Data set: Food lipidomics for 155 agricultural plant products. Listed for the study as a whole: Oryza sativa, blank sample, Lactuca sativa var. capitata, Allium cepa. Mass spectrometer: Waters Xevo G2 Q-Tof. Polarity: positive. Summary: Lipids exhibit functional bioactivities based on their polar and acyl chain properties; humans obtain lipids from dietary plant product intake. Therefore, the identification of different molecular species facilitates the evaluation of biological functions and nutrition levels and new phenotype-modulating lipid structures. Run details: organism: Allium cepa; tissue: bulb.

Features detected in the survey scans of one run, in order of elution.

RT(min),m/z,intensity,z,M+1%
0.86,431.031,2.6e2,-,-
0.87,171.083,3.7e2,-,-
0.87,147.030,4.4e2,-,-
0.87,215.021,2.5e2,-,-
0.88,378.992,2.5e2,-,-
0.89,179.005,6.9e2,-,-
0.89,388.970,4.2e2,-,-
0.89,342.916,3.7e2,-,-
0.89,289.297,3.0e2,-,-
0.89,386.974,2.7e2,-,-
0.89,237.044,2.5e2,-,-
0.89,235.029,9.6e2,-,-
0.89,298.971,9.2e2,-,-
0.89,163.023,3.1e2,-,-
0.89,188.960,5.5e2,-,-
0.90,197.002,7.1e2,-,-
0.90,217.018,3.7e2,-,-
0.90,388.988,3.5e2,-,-
0.90,167.107,2.6e2,-,-
0.90,149.932,8.1e2,-,-
0.90,519.046,2.8e2,-,-
0.91,219.176,2.7e2,-,-
0.91,182.984,3.2e2,-,-
0.91,171.147,3.1e2,-,-
0.91,241.197,2.7e2,-,-
0.92,187.135,5.1e2,-,-
0.92,118.088,4.7e2,-,-
0.92,168.931,2.8e2,-,-
0.93,300.966,3.6e2,-,-
0.93,159.084,2.8e2,-,-
0.93,452.317,6.5e2,-,-
0.93,344.943,6.4e2,-,-
0.93,304.285,3.6e2,-,-
0.94,519.020,5.6e2,-,-
0.94,145.009,4.4e2,-,-
0.94,519.010,3.5e2,-,-
0.94,209.194,2.4e2,-,-
0.95,179.002,3.3e2,-,-
0.95,155.970,4.5e2,-,-
0.95,241.203,2.6e2,-,-
0.95,163.027,2.5e2,-,-
0.96,115.061,2.5e2,-,-
0.96,550.997,5.0e2,-,-
0.97,171.150,6.4e2,-,-
0.97,149.028,4.2e2,-,-
0.97,170.135,4.1e2,-,-
0.97,196.994,2.5e2,-,-
0.98,221.118,8.8e2,-,-
0.98,519.035,4.5e2,-,-
0.98,182.987,3.9e2,-,-
0.98,161.010,3.3e2,-,-
0.98,188.961,7.3e2,-,-
0.98,452.323,6.0e2,-,-
0.98,217.024,3.1e2,-,-
1.00,155.974,6.5e2,-,-
1.00,235.029,8.1e2,-,-
1.00,302.269,2.7e2,-,-
1.00,454.911,2.7e2,-,-
1.00,142.998,2.4e2,-,-
1.00,171.139,4.2e2,-,-
1.00,118.083,4.1e2,-,-
1.01,147.932,8.3e2,-,-
1.01,115.059,3.7e2,-,-
1.01,420.967,2.8e2,-,-
1.01,168.931,2.6e2,-,-
1.02,147.029,3.8e2,-,-
1.02,517.010,3.2e2,-,-
1.02,182.983,3.5e2,-,-
1.02,215.019,2.4e2,-,-
1.03,115.072,4.2e2,-,-
1.03,199.171,2.6e2,-,-
1.03,191.060,2.4e2,-,-
1.03,221.116,8.0e2,-,-
1.03,338.268,4.6e2,-,-
1.03,268.007,4.1e2,-,-
1.03,115.055,3.2e2,-,-
1.03,149.023,3.2e2,-,-
1.03,170.128,7.3e2,-,-
1.03,498.895,3.8e2,-,-
1.04,294.208,4.3e2,-,-
1.05,145.015,6.8e2,-,-
1.05,190.959,6.4e2,-,-
1.05,118.088,4.3e2,-,-
1.05,203.056,5.9e2,-,-
1.05,129.042,3.5e2,-,-
1.05,391.281,2.4e2,-,-
1.06,146.981,5.0e2,-,-
1.06,340.281,4.9e2,-,-
1.06,147.932,8.8e2,-,-
1.06,170.131,4.0e2,-,-
1.06,115.079,3.3e2,-,-
1.06,297.206,2.6e2,-,-
1.07,452.921,4.1e2,-,-
1.07,147.031,2.6e2,-,-
1.08,145.018,5.5e2,-,-
1.08,171.089,3.3e2,-,-
1.08,551.013,6.4e2,-,-
1.08,340.289,5.6e2,-,-
1.08,235.020,5.4e2,-,-
1.08,339.001,3.3e2,-,-
1.08,182.983,3.1e2,-,-
1.08,374.910,2.4e2,-,-
1.09,149.021,3.8e2,-,-
1.09,280.962,3.4e2,-,-
1.09,131.054,8.1e2,-,-
1.09,188.958,7.0e2,-,-
1.09,268.995,5.2e2,-,-
1.09,207.158,3.1e2,-,-
1.09,179.005,2.7e2,-,-
1.09,168.925,7.7e2,-,-
1.09,203.058,5.6e2,-,-
1.10,328.283,4.5e2,-,-
1.10,420.957,3.6e2,-,-
1.10,496.895,4.3e2,-,-
1.10,330.943,2.9e2,-,-
1.10,205.069,2.7e2,-,-
1.11,320.256,2.4e2,-,-
1.11,168.930,8.9e2,-,-
1.11,390.991,5.3e2,-,-
1.11,498.890,3.5e2,-,-
1.11,176.982,2.7e2,-,-
1.12,340.284,8.4e2,-,-
1.12,170.136,2.9e2,-,-
1.12,235.027,5.0e2,-,-
1.12,494.889,3.2e2,-,-
1.13,144.981,8.5e2,-,-
1.13,390.983,6.9e2,-,-
1.13,118.084,3.4e2,-,-
1.13,299.980,2.4e2,-,-
1.14,155.975,3.2e2,-,-
1.14,168.927,7.6e2,-,-
1.14,144.986,6.9e2,-,-
1.14,203.059,6.3e2,-,-
1.14,397.041,3.9e2,-,-
1.14,519.027,2.4e2,-,-
1.15,163.024,3.0e2,-,-
1.15,391.001,4.7e2,-,-
1.15,316.317,3.3e2,-,-
1.15,300.964,4.5e2,-,-
1.15,258.940,2.9e2,-,-
1.16,496.897,4.4e2,-,-
1.16,268.001,3.2e2,-,-
1.16,197.002,5.7e2,-,-
1.16,147.027,3.5e2,-,-
1.16,163.031,3.1e2,-,-
1.17,201.040,3.9e2,-,-
1.17,376.917,8.8e2,-,-
1.17,155.974,3.6e2,-,-
1.18,304.279,8.6e2,-,-
1.18,268.004,3.7e2,-,-
1.18,161.009,2.5e2,-,-
1.18,374.914,7.5e2,-,-
1.18,187.130,3.6e2,-,-
1.19,203.055,4.6e2,-,-
1.19,269.002,3.7e2,-,-
1.19,208.956,2.6e2,-,-
1.19,397.054,2.4e2,-,-
1.20,168.929,5.3e2,-,-
1.20,420.953,2.3e2,-,-
1.21,388.989,6.7e2,-,-
1.21,188.957,5.2e2,-,-
1.21,397.048,4.3e2,-,-
1.22,305.287,2.8e2,-,-
1.22,155.978,3.9e2,-,-
1.22,279.166,2.7e2,-,-
1.22,197.003,4.7e2,-,-
1.23,149.931,8.8e2,-,-
1.23,190.957,6.9e2,-,-
1.23,388.979,6.6e2,-,-
1.23,374.914,3.3e2,-,-
1.23,207.161,2.9e2,-,-
1.23,171.149,5.2e2,-,-
1.23,136.953,4.4e2,-,-
1.23,307.035,4.3e2,-,-
1.24,209.086,6.8e2,-,-
1.24,103.953,5.8e2,-,-
1.24,203.054,3.0e2,-,-
1.24,182.984,2.5e2,-,-
1.25,196.999,4.7e2,-,-
1.25,314.267,6.3e2,-,-
1.25,171.083,2.7e2,-,-
1.26,131.053,5.2e2,-,-
1.26,191.069,5.3e2,-,-
1.27,265.144,8.7e2,-,-
1.27,209.082,7.8e2,-,-
1.27,146.983,3.3e2,-,-
1.27,251.123,2.5e2,-,-
1.27,163.026,3.2e2,-,-
1.28,296.257,7.4e2,-,-
1.28,267.173,5.3e2,-,-
1.28,176.987,4.1e2,-,-
1.28,280.166,3.0e2,-,-
1.28,267.001,7.0e2,-,-
1.28,118.088,4.2e2,-,-
1.28,206.090,3.6e2,-,-
1.29,314.271,6.6e2,1,21
1.29,538.941,3.5e2,-,-
1.29,314.267,8.6e2,-,-
1.29,144.983,8.4e2,-,-
1.29,150.028,7.6e2,-,-
1.29,190.957,4.9e2,-,-
1.29,199.167,3.3e2,-,-
1.29,297.260,3.0e2,-,-
1.29,182.983,2.5e2,-,-
1.30,145.015,3.8e2,-,-
1.30,168.930,3.6e2,-,-
1.30,494.951,3.4e2,-,-
1.31,129.104,2.7e2,-,-
1.31,272.296,2.4e2,-,-
1.31,188.956,5.5e2,-,-
1.31,171.145,3.4e2,-,-
1.32,341.287,8.1e2,-,-
1.32,155.972,3.9e2,-,-
1.32,688.503,3.4e2,-,-
1.32,323.277,3.2e2,-,-
1.33,582.975,3.2e2,-,-
1.33,280.156,2.9e2,-,-
1.34,298.967,6.3e2,-,-
1.34,129.042,2.9e2,-,-
1.34,536.944,2.8e2,-,-
1.34,171.152,2.4e2,-,-
1.34,159.081,4.0e2,-,-
1.34,492.956,4.0e2,-,-
1.34,168.927,3.8e2,-,-
1.36,197.003,4.0e2,-,-
1.37,136.950,4.1e2,-,-
1.37,171.087,3.2e2,-,-
1.37,316.320,7.6e2,-,-
1.37,268.989,2.6e2,-,-
1.38,494.954,2.9e2,-,-
1.38,147.032,4.4e2,-,-
1.38,538.934,4.2e2,-,-
1.38,171.149,3.9e2,-,-
1.38,215.024,3.7e2,-,-
1.38,176.989,2.7e2,-,-
1.39,190.959,7.0e2,-,-
1.39,136.956,3.2e2,-,-
1.39,478.334,4.3e2,-,-
1.39,118.088,3.9e2,-,-
1.40,147.035,3.0e2,-,-
1.40,534.918,6.5e2,-,-
1.41,331.309,6.6e2,-,-
1.41,241.202,3.4e2,-,-
1.42,331.304,6.0e2,-,-
1.42,196.997,4.4e2,-,-
1.42,147.030,3.1e2,-,-
1.42,328.283,9.0e2,-,-
1.42,535.916,3.5e2,-,-
1.42,358.302,3.3e2,-,-
1.42,492.937,5.6e2,-,-
1.42,146.981,4.0e2,-,-
1.43,343.300,4.4e2,-,-
1.43,131.054,4.0e2,-,-
1.43,118.080,3.9e2,-,-
1.43,155.979,3.2e2,-,-
1.44,171.155,4.5e2,-,-
1.44,104.983,2.6e2,-,-
1.45,491.927,4.7e2,-,-
1.46,490.933,8.8e2,-,-
1.47,145.011,2.8e2,-,-
1.48,299.281,6.0e2,-,-
1.48,494.943,4.5e2,-,-
1.49,197.010,2.7e2,-,-
1.50,263.238,4.8e2,-,-
1.51,199.170,3.3e2,-,-
1.52,366.306,2.9e2,-,-
1.52,129.033,2.5e2,-,-
1.53,534.928,7.9e2,-,-
1.53,149.026,4.7e2,-,-
1.53,113.042,3.8e2,-,-
1.54,279.161,5.1e2,-,-
1.54,144.980,5.0e2,-,-
1.54,171.150,3.4e2,-,-
1.54,176.989,2.8e2,-,-
1.54,538.980,3.4e2,-,-
1.54,494.951,3.1e2,-,-
1.54,582.940,2.8e2,-,-
1.54,298.972,2.7e2,-,-
1.55,538.920,5.7e2,-,-
1.55,188.957,8.8e2,-,-
1.55,113.046,6.0e2,-,-
1.55,146.981,4.1e2,-,-
1.55,506.371,4.0e2,-,-
1.55,492.945,3.9e2,-,-
1.55,537.912,3.6e2,-,-
1.56,144.984,5.4e2,-,-
1.56,536.965,4.6e2,-,-
1.56,118.082,3.6e2,-,-
1.56,131.051,3.4e2,-,-
1.57,197.001,4.3e2,-,-
1.57,182.984,3.4e2,-,-
1.57,131.054,2.5e2,-,-
1.57,490.944,6.8e2,-,-
1.57,534.916,5.8e2,-,-
1.57,118.088,4.9e2,-,-
1.57,111.095,3.2e2,-,-
1.57,520.331,2.8e2,-,-
1.58,298.274,5.0e2,-,-
1.59,170.129,6.6e2,-,-
1.59,188.960,6.0e2,-,-
1.59,580.962,2.8e2,-,-
1.59,490.937,2.7e2,-,-
1.60,582.951,4.4e2,-,-
1.60,330.946,2.9e2,-,-
1.60,146.983,2.7e2,-,-
1.61,301.215,3.2e2,-,-
1.61,190.966,2.6e2,-,-
1.63,118.084,5.0e2,-,-
1.63,342.255,2.8e2,-,-
1.64,190.959,8.4e2,-,-
1.64,316.290,3.2e2,-,-
1.65,332.316,9.3e2,-,-
1.65,364.280,7.0e2,-,-
1.68,197.006,3.4e2,-,-
1.70,171.145,7.0e2,-,-
1.72,369.311,5.0e2,-,-
1.72,147.031,3.1e2,-,-
1.72,538.346,5.9e2,-,-
1.72,170.124,5.5e2,-,-
1.72,219.177,2.7e2,-,-
1.73,331.306,4.7e2,-,-
1.73,118.091,3.3e2,-,-
1.73,314.948,2.6e2,-,-
1.73,144.979,4.2e2,-,-
1.73,272.264,2.9e2,-,-
1.74,146.976,6.2e2,-,-
1.74,570.916,3.5e2,-,-
1.74,312.288,5.9e2,-,-
1.74,197.002,2.8e2,-,-
1.74,556.443,2.7e2,-,-
1.74,149.023,4.8e2,-,-
1.74,312.285,3.3e2,-,-
1.74,241.200,2.4e2,-,-
1.74,688.501,2.3e2,-,-
1.75,326.377,8.7e2,-,-
1.75,331.298,3.2e2,-,-
1.75,534.913,2.8e2,-,-
1.75,368.311,5.4e2,-,-
1.75,182.985,2.4e2,-,-
1.76,391.285,4.2e2,-,-
1.76,174.128,7.4e2,-,-
1.76,333.317,6.6e2,-,-
1.77,147.927,6.0e2,-,-
1.77,171.144,3.8e2,-,-
1.77,131.058,3.0e2,-,-
1.77,175.132,2.9e2,-,-
1.77,547.356,7.1e2,-,-
1.77,144.983,5.6e2,-,-
1.77,118.087,3.7e2,-,-
1.77,620.403,3.0e2,-,-
1.77,289.257,2.4e2,-,-
1.77,518.336,8.6e2,1,47
1.77,532.354,3.8e2,-,-
1.78,267.000,7.7e2,-,-
1.78,546.369,5.5e2,-,-
1.78,526.935,3.5e2,-,-
1.78,518.359,2.9e2,-,-
1.79,149.027,3.6e2,-,-
1.80,532.372,4.2e2,-,-
1.80,171.153,3.4e2,-,-
1.81,287.234,3.0e2,-,-
1.81,368.317,5.5e2,-,-
1.81,146.980,4.2e2,-,-
1.81,113.042,3.7e2,-,-
1.81,370.331,2.6e2,-,-
1.82,188.958,9.2e2,-,-
1.82,534.916,4.8e2,-,-
1.82,490.939,4.2e2,-,-
1.82,547.338,2.8e2,-,-
1.82,468.389,2.6e2,-,-
1.83,332.320,3.4e2,-,-
1.83,330.292,2.8e2,-,-
1.83,170.130,7.9e2,-,-
1.83,147.926,4.4e2,-,-
1.83,357.323,4.2e2,-,-
1.83,492.938,2.9e2,-,-
1.84,113.044,4.7e2,-,-
1.84,145.013,2.6e2,-,-
1.84,281.243,2.4e2,-,-
1.85,146.982,5.4e2,-,-
1.85,241.202,3.4e2,-,-
1.85,136.959,2.5e2,-,-
1.85,328.319,5.9e2,-,-
1.85,199.170,4.0e2,-,-
1.85,149.026,3.7e2,-,-
1.85,534.923,3.4e2,-,-
1.85,424.367,2.7e2,-,-
1.85,190.961,7.5e2,-,-
1.85,536.917,5.9e2,-,-
1.86,534.906,3.0e2,-,-
1.87,492.945,3.0e2,-,-
1.87,207.160,3.0e2,-,-
1.87,188.962,4.0e2,-,-
1.87,492.928,2.9e2,-,-
1.88,269.248,3.4e2,-,-
1.88,536.922,3.6e2,-,-
1.88,368.324,3.0e2,-,-
1.89,300.291,6.1e2,-,-
1.89,114.091,3.9e2,-,-
1.89,235.028,2.6e2,-,-
